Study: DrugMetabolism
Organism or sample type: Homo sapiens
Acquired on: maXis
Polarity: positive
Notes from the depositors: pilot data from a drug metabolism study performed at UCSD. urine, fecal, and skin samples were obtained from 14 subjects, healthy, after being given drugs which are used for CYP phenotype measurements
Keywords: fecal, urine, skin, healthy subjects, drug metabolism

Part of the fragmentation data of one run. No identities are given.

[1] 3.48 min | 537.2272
445.159, 100
446.162, 67
514.218, 65
535.282, 64
361.235, 51
488.190, 51
490.171, 48
264.955, 47
254.954, 45
362.268, 45
447.171, 42
259.979, 41
207.134, 39
271.201, 38
346.277, 36
359.229, 36
504.196, 35
466.160, 34
535.233, 34
212.891, 31
535.122, 31
377.863, 30

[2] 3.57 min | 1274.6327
1274.626, 100
462.220, 21
358.181, 20
230.112, 18
1241.173, 18
1243.836, 18
1246.340, 17
1168.268, 15
320.108, 14
1239.423, 14
858.360, 13
1159.866, 13
1260.896, 13
1272.997, 13
217.085, 13
359.174, 13
1204.119, 13
1228.122, 13
1197.084, 13
1264.136, 13
1262.200, 12
670.372, 12

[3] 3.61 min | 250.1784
250.177, 100
210.902, 7
206.125, 6

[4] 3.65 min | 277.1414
277.140, 100
275.283, 5
229.995, 5
271.086, 4
219.059, 4
99.987, 3

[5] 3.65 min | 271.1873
271.188, 100
111.115, 8
226.186, 7
123.068, 7
210.906, 7
215.178, 7
161.134, 6
235.176, 6
255.139, 6
195.138, 6
247.016, 5
252.205, 5
253.180, 4
211.072, 4

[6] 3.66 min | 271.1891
271.188, 100
253.179, 14
195.147, 11
255.145, 10
135.004, 9
79.054, 7
147.079, 6
190.172, 6
224.053, 6
155.083, 6
217.194, 6
257.180, 6
107.087, 5
232.122, 5
235.165, 5
189.160, 5
197.774, 5
256.266, 5
135.084, 4
119.042, 4
201.051, 4

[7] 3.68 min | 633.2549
633.256, 100
299.140, 31
326.128, 17
427.159, 14
300.140, 9
437.536, 9
411.158, 8
631.277, 8
287.138, 7
348.151, 7
159.112, 7
509.139, 7
576.144, 7
529.141, 7
303.911, 6
304.911, 6
187.122, 6
274.932, 6
381.144, 6
455.209, 6
554.050, 6
149.102, 6

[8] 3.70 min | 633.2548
633.257, 100
299.138, 63
327.096, 19
300.141, 17
427.153, 14
497.938, 13
489.165, 13
590.760, 12
255.115, 12
292.126, 12
387.146, 12
456.367, 11
381.143, 11
292.102, 11
317.166, 11
428.787, 11
507.572, 10
428.128, 10
591.578, 10
135.002, 10
330.152, 10
461.303, 10

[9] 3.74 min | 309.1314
309.132, 100
307.186, 12
159.013, 4
201.083, 4
275.070, 3
188.917, 3

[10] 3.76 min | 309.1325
309.129, 100
307.196, 15
150.022, 13
285.073, 11
231.979, 8
288.964, 7
232.927, 7
226.963, 5
234.295, 5

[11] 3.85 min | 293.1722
293.170, 100
160.061, 30
246.927, 11
162.917, 9
281.899, 9
291.190, 9
273.162, 8
95.085, 8
245.901, 8
269.105, 8
206.922, 7
101.056, 7
239.075, 6
236.143, 6
277.215, 6
190.967, 5
275.167, 5
291.149, 4

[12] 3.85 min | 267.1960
209.115, 100
251.121, 32
231.176, 9
267.197, 7
153.055, 7
252.971, 6
123.079, 6
225.120, 6
81.070, 5

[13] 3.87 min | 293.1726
293.174, 100
139.077, 11
247.961, 10
247.007, 10
207.138, 9
125.131, 8
275.163, 8
123.113, 8
233.188, 7
109.094, 7
275.232, 7
160.059, 6
230.842, 6
291.168, 5
291.198, 5

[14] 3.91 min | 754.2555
584.263, 100
299.138, 82
450.117, 55
585.272, 26
300.135, 19
468.125, 16
730.053, 14
540.866, 13
128.948, 13
469.128, 12
586.263, 11
469.935, 10
451.111, 10
452.222, 10
727.924, 10
271.086, 10
583.314, 9
406.037, 8
506.172, 8
304.954, 8
552.256, 8
735.937, 8

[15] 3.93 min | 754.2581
299.136, 100
584.268, 71
585.262, 27
300.140, 24
450.114, 23
286.129, 18
468.128, 17
438.114, 14
736.237, 11
586.265, 11
737.259, 10
222.179, 8
227.122, 7
140.068, 7
478.973, 7
451.116, 6
211.081, 6
729.934, 6
738.269, 6
287.140, 6
411.174, 6
585.149, 6

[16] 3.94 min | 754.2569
584.261, 100
299.139, 68
585.271, 52
300.143, 45
468.131, 41
450.114, 35
286.128, 26
584.217, 15
470.140, 14
285.118, 14
428.924, 14
737.136, 13
738.245, 12
452.115, 11
617.248, 11
390.986, 11
525.255, 11
293.106, 11
438.123, 11
451.121, 10
619.196, 10
624.947, 10

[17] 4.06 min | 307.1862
307.190, 100
305.197, 16
179.110, 10
181.019, 9
172.939, 8
187.025, 8
207.019, 8
248.910, 8
236.141, 6
305.158, 5

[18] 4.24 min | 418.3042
418.304, 100
337.088, 11
82.944, 10
319.188, 10
301.178, 8
383.232, 8
97.902, 8
112.991, 8
416.379, 8
388.095, 7
176.117, 6
361.322, 6
361.223, 5
226.949, 5
373.133, 5
303.150, 4
368.205, 4

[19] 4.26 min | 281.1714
281.173, 100
223.129, 12
151.075, 11
137.062, 10
162.025, 8
197.090, 8
261.226, 7
95.085, 6
137.100, 6
235.207, 6
279.180, 5
147.114, 5

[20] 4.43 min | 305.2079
305.209, 100
302.311, 5
249.147, 4
243.146, 3

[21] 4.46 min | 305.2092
305.208, 100
173.138, 7
249.224, 6
185.136, 6
262.873, 6
262.903, 6
303.234, 5
240.897, 4
137.965, 4
184.825, 4

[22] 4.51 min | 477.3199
477.323, 100
474.292, 11
121.070, 10
425.317, 10
285.214, 8
399.214, 8
323.241, 8
475.246, 8
157.116, 8
369.235, 8
289.213, 7
327.230, 7
475.315, 7
447.312, 6
475.341, 6
473.997, 6
460.375, 6
249.182, 6
126.019, 6
326.167, 6
143.082, 5
232.033, 5

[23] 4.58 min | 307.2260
307.227, 100
305.295, 11
135.125, 9
305.207, 9
291.196, 8
121.069, 6
291.224, 6
182.941, 5
281.928, 5
283.042, 5

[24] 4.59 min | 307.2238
307.222, 100
291.230, 18
252.964, 10
229.181, 9
305.172, 8
231.176, 7

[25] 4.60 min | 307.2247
307.224, 100
123.113, 12
135.006, 11
149.134, 11
305.210, 9
285.143, 8
86.061, 8
250.892, 8
305.090, 8
305.239, 8
158.104, 7
184.893, 7
223.115, 6

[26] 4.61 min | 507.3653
505.347, 100
372.814, 17
289.179, 17
505.287, 16
492.244, 15
504.370, 14
411.310, 13
507.367, 13
401.298, 11
349.275, 11
472.144, 11
145.050, 10
490.851, 10
171.000, 9
265.175, 9
282.000, 9
463.197, 9
503.365, 9
400.180, 9
127.109, 8
315.167, 8
338.226, 8

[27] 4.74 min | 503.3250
503.331, 100
501.320, 33
317.205, 15
121.064, 12
250.117, 12
483.266, 12
298.136, 11
198.972, 10
419.358, 10
255.119, 9
455.229, 9
133.100, 8
157.133, 8
448.378, 8
247.234, 7
461.080, 7
182.929, 7
289.168, 7
360.225, 7
463.182, 7
347.184, 7
281.245, 7

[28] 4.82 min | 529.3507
307.190, 100
529.351, 63
289.177, 39
388.149, 14
308.185, 13
343.217, 12
324.208, 11
164.927, 11
445.299, 11
295.099, 10
362.042, 10
507.294, 10
111.115, 10
185.120, 10
527.474, 9
105.069, 9
261.141, 9
279.203, 9
249.187, 9
288.154, 9
301.114, 8
345.248, 8

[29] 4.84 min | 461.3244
461.322, 100
343.217, 21
459.303, 16
445.327, 15
426.306, 14
429.334, 14
269.188, 10
363.104, 10
229.980, 9
321.266, 9
427.316, 9
415.374, 9
419.208, 8
303.191, 8
436.993, 8
187.154, 8
363.300, 8
410.323, 8
425.297, 8
443.295, 8
459.211, 8
123.083, 7

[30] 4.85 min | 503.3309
503.334, 100
283.186, 20
245.150, 17
501.322, 12
319.220, 8
271.242, 7
292.228, 7
366.326, 7
128.075, 6
246.236, 6
280.852, 6
311.226, 6
183.002, 6
335.225, 6
500.447, 6
416.352, 6
248.041, 5
261.182, 5
346.153, 5
469.282, 5
501.387, 5
301.216, 5

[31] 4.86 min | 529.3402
494.388, 100
305.174, 75
210.161, 71
380.271, 69
509.372, 65
527.410, 65
308.187, 62
471.291, 60
526.407, 60
173.139, 58
200.944, 58
385.287, 58
460.122, 58
318.085, 57
345.272, 57
203.020, 52
399.296, 52
445.237, 52
177.111, 51
365.184, 49
510.301, 49
237.192, 48

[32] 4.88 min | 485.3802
291.228, 100
429.339, 98
345.253, 83
422.341, 82
149.096, 80
432.353, 71
467.369, 68
307.256, 66
405.272, 63
483.326, 57
305.246, 56
355.266, 52
367.362, 52
292.731, 51
185.127, 50
317.251, 50
435.336, 50
362.323, 48
279.232, 46
303.227, 44
447.368, 44
341.243, 43

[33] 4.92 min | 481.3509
481.346, 100
447.344, 33
339.251, 28
403.357, 23
189.052, 23
466.358, 21
463.338, 20
479.338, 20
345.231, 18
448.351, 18
419.357, 18
260.139, 16
279.229, 16
99.082, 15
417.348, 15
465.367, 14
177.131, 14
233.152, 14
95.085, 13
278.260, 13
231.135, 13
273.224, 13

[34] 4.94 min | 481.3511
481.347, 100
479.360, 45
447.358, 23
403.336, 23
445.326, 19
479.323, 18
287.206, 16
448.334, 16
417.330, 16
346.234, 15
205.137, 15
339.256, 15
463.245, 15
257.229, 14
335.190, 14
217.905, 14
371.295, 14
245.225, 14
255.214, 13
260.138, 13
379.251, 13
460.236, 13

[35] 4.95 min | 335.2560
335.256, 100
184.169, 14
333.235, 10
81.074, 10
105.067, 9
333.315, 9
179.177, 9
154.149, 8
235.247, 8
285.134, 8
99.080, 7
293.914, 7
311.883, 7
219.206, 6
255.090, 5
221.227, 4
137.073, 4
214.824, 4
151.093, 4
277.221, 4

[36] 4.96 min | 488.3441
488.341, 100
485.320, 39
471.348, 23
467.384, 22
486.313, 16
299.265, 13
455.351, 13
484.062, 12
319.265, 12
449.364, 12
431.364, 11
377.290, 11
153.129, 11
433.417, 10
473.358, 9
326.092, 9
377.261, 9
289.214, 8
367.331, 8
138.135, 8
353.251, 8
226.188, 8

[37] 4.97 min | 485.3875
431.363, 100
429.327, 71
465.365, 67
467.365, 62
428.287, 45
277.221, 44
282.185, 44
483.319, 42
449.356, 41
81.069, 39
411.326, 39
77.045, 38
447.332, 37
119.076, 37
293.243, 36
466.367, 36
464.308, 35
189.164, 34
229.206, 33
471.455, 33
367.277, 31
264.170, 30

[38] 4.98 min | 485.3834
431.356, 100
465.366, 61
432.350, 57
413.340, 55
447.361, 50
291.230, 43
405.341, 40
431.308, 38
433.377, 38
383.277, 38
305.252, 36
414.341, 36
482.367, 36
406.335, 35
365.263, 33
448.355, 32
199.171, 31
215.178, 29
226.227, 29
471.351, 29
467.371, 28
312.305, 27

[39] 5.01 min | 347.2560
347.255, 100
212.843, 10
135.119, 8
322.685, 8
154.021, 7
107.085, 6
101.964, 6
171.020, 6
172.963, 6
119.086, 5
149.059, 5
249.144, 5
307.089, 4
98.936, 4
256.796, 3

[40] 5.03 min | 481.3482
481.351, 100
339.253, 20
479.336, 16
263.236, 15
465.364, 13
479.369, 12
445.321, 7
467.373, 7
449.360, 7
413.329, 5
292.228, 5
337.233, 5
361.212, 5
227.026, 5
403.361, 5
439.264, 5
463.381, 5
82.945, 5
306.319, 5
395.188, 5
239.042, 5
421.325, 5

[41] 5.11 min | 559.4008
559.395, 100
557.382, 65
503.278, 7
255.117, 7
265.244, 6
292.207, 6
417.292, 6
556.363, 6
253.210, 5
117.091, 5
523.301, 5
338.246, 5
371.191, 5
378.065, 5
189.165, 5
543.298, 5
382.167, 5
543.208, 5
277.108, 4
319.267, 4
521.358, 4
417.159, 4

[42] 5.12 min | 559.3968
559.399, 100
557.381, 63
350.119, 9
233.164, 9
521.271, 8
299.256, 7
402.304, 7
294.686, 6
541.383, 6
185.172, 6
556.557, 6
338.237, 5
536.772, 5
328.187, 5
458.918, 5
557.516, 5
320.258, 5
343.236, 5
233.111, 5
311.162, 5
487.170, 5
512.248, 5

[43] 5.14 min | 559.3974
559.400, 100
557.377, 81
260.238, 7
543.392, 7
247.158, 7
335.062, 7
381.284, 7
477.227, 7
556.366, 7
391.337, 7
431.358, 6
450.255, 6
251.158, 6
313.213, 6
396.280, 6
185.161, 5
184.203, 5
195.133, 5
300.043, 5
421.380, 5
308.155, 5
335.142, 5

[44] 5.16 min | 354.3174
331.305, 100
332.305, 33
131.086, 26
349.318, 24
354.316, 22
99.062, 17
313.290, 17
338.340, 12
315.203, 11
311.141, 11
76.997, 10
200.193, 10
280.277, 10
101.036, 10
167.147, 10
183.159, 9
297.278, 8
313.154, 8
329.169, 8
122.068, 8
146.048, 8
167.182, 8

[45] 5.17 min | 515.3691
515.366, 100
513.353, 96
499.387, 26
513.520, 18
500.378, 17
512.512, 17
459.384, 16
512.368, 14
479.347, 13
462.338, 12
513.293, 12
401.307, 11
481.377, 11
501.380, 11
405.289, 10
483.401, 9
299.252, 9
331.266, 9
243.175, 9
241.192, 9
130.998, 9
245.107, 9

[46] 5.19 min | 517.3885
515.368, 100
499.374, 48
517.388, 37
483.384, 15
401.272, 14
405.303, 14
514.363, 14
500.380, 13
501.395, 13
403.283, 12
463.352, 12
500.413, 12
464.376, 10
368.263, 10
371.295, 9
502.405, 9
377.274, 8
121.100, 8
207.138, 8
376.290, 8
135.118, 8
407.312, 8

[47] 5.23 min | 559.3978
559.397, 100
557.379, 54
337.230, 11
556.371, 8
263.230, 6
339.254, 5
334.236, 4
133.102, 3
124.114, 3
203.136, 3
233.119, 3
247.169, 3
470.240, 3
226.955, 3
504.402, 3
523.079, 3
335.222, 3
460.114, 3
545.424, 3
556.549, 3
90.056, 3
123.118, 3

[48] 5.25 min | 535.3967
535.394, 100
339.253, 60
533.378, 43
501.386, 24
340.254, 24
532.376, 9
365.308, 9
533.308, 8
519.416, 7
195.135, 7
373.277, 7
391.353, 7
193.168, 7
520.419, 7
313.262, 7
483.382, 7
142.944, 6
403.333, 6
141.104, 6
515.372, 6
125.059, 6
363.305, 6

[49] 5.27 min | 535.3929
535.396, 100
339.251, 60
533.386, 25
519.399, 16
521.411, 14
340.255, 13
139.111, 10
403.355, 8
533.321, 7
403.291, 7
379.280, 7
501.383, 6
221.162, 6
345.280, 6
163.145, 5
503.424, 5
171.114, 5
95.082, 5
465.386, 5
391.291, 5
233.224, 5
295.247, 5

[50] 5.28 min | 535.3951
339.249, 100
535.401, 94
340.254, 26
533.378, 23
519.403, 22
501.397, 18
363.289, 13
483.382, 12
279.228, 11
217.196, 11
392.279, 11
518.388, 10
139.113, 9
407.281, 8
373.347, 8
391.281, 8
405.379, 8
295.220, 8
406.309, 7
238.265, 7
345.277, 7
398.271, 6

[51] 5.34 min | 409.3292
409.328, 100
393.336, 18
263.209, 11
151.144, 10
358.230, 9
356.256, 8
335.190, 8
149.131, 8
137.133, 7
353.125, 7
169.132, 6
175.153, 6
348.294, 6
201.016, 5
348.337, 5
265.291, 5
390.345, 4
281.137, 4

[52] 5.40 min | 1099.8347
561.410, 100
562.417, 36
563.420, 13
633.460, 4
653.442, 3
632.458, 3
559.396, 3
629.434, 2
513.305, 2
492.373, 2
605.390, 2
636.482, 2
560.386, 2
634.472, 2
309.237, 2
631.473, 2
627.424, 2
630.456, 2
809.614, 2
493.366, 2
575.431, 2
591.239, 2

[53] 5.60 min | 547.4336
545.417, 100
547.429, 27
532.445, 22
544.404, 20
265.218, 16
509.393, 10
545.362, 10
483.414, 10
201.163, 10
335.154, 10
171.033, 9
483.315, 9
390.343, 8
397.183, 8
143.071, 8
529.428, 8
363.242, 8
243.172, 8
221.188, 7
191.882, 7
237.020, 7
289.213, 7

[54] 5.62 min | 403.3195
403.316, 100
293.252, 10
197.151, 8
248.242, 8
389.253, 8
97.064, 7
198.860, 7
327.746, 7
285.170, 7
401.185, 6
401.126, 6
387.232, 5
249.253, 5
208.869, 5
195.060, 5
268.978, 5
277.222, 5
80.947, 4
297.286, 4
117.958, 4
315.820, 4
337.978, 3

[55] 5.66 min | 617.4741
615.460, 100
617.474, 61
337.235, 11
335.218, 5
614.452, 5
299.253, 5
338.236, 3
281.240, 3
393.972, 3
455.990, 3
477.989, 3
540.004, 3
339.246, 3
336.228, 2
300.264, 2
615.342, 2
413.972, 2
235.105, 2
267.940, 2
212.913, 2
559.333, 2
581.344, 2

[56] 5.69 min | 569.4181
569.418, 100
311.324, 8
533.466, 7
566.568, 7
299.264, 7
310.310, 6
567.396, 5
567.349, 5
299.309, 4
181.123, 4
535.333, 4
409.312, 4
282.310, 4
391.355, 4
309.323, 4
551.473, 4
125.094, 3
235.208, 3
521.322, 3
319.299, 3
537.427, 3
97.096, 3

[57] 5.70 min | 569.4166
569.417, 100
566.587, 12
279.234, 8
282.274, 7
159.120, 7
310.329, 6
531.446, 6
556.464, 6
567.407, 5
377.360, 5
551.472, 5
485.436, 5
535.461, 4
251.729, 4
567.570, 4
161.130, 4
279.083, 4
281.250, 4
359.290, 4
295.122, 4
336.277, 4
299.257, 4

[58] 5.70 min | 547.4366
545.422, 100
529.417, 70
433.328, 56
547.433, 52
415.320, 45
511.416, 38
287.200, 27
530.426, 25
511.338, 20
187.002, 19
495.420, 18
544.378, 17
189.163, 16
397.300, 14
544.420, 14
259.129, 13
413.343, 13
449.209, 13
348.213, 13
343.310, 12
217.167, 12
187.111, 11

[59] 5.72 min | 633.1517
633.152, 100
357.069, 9
631.447, 7
373.095, 6
279.230, 5
223.062, 5
371.098, 5
356.075, 4
631.382, 4
358.062, 4
266.996, 4
317.056, 4
630.489, 4
299.079, 3
343.017, 3
630.457, 3
224.070, 3
374.099, 3
241.081, 3
281.242, 3
357.165, 3
415.282, 3

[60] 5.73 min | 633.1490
633.151, 100
223.064, 12
631.425, 7
615.464, 7
631.458, 7
373.094, 6
629.490, 5
365.257, 4
630.476, 4
371.227, 4
360.029, 4
283.049, 4
429.092, 4
561.109, 3
300.061, 3
579.447, 3
199.030, 3
284.029, 3
309.106, 3
357.091, 3
282.053, 3
445.276, 3
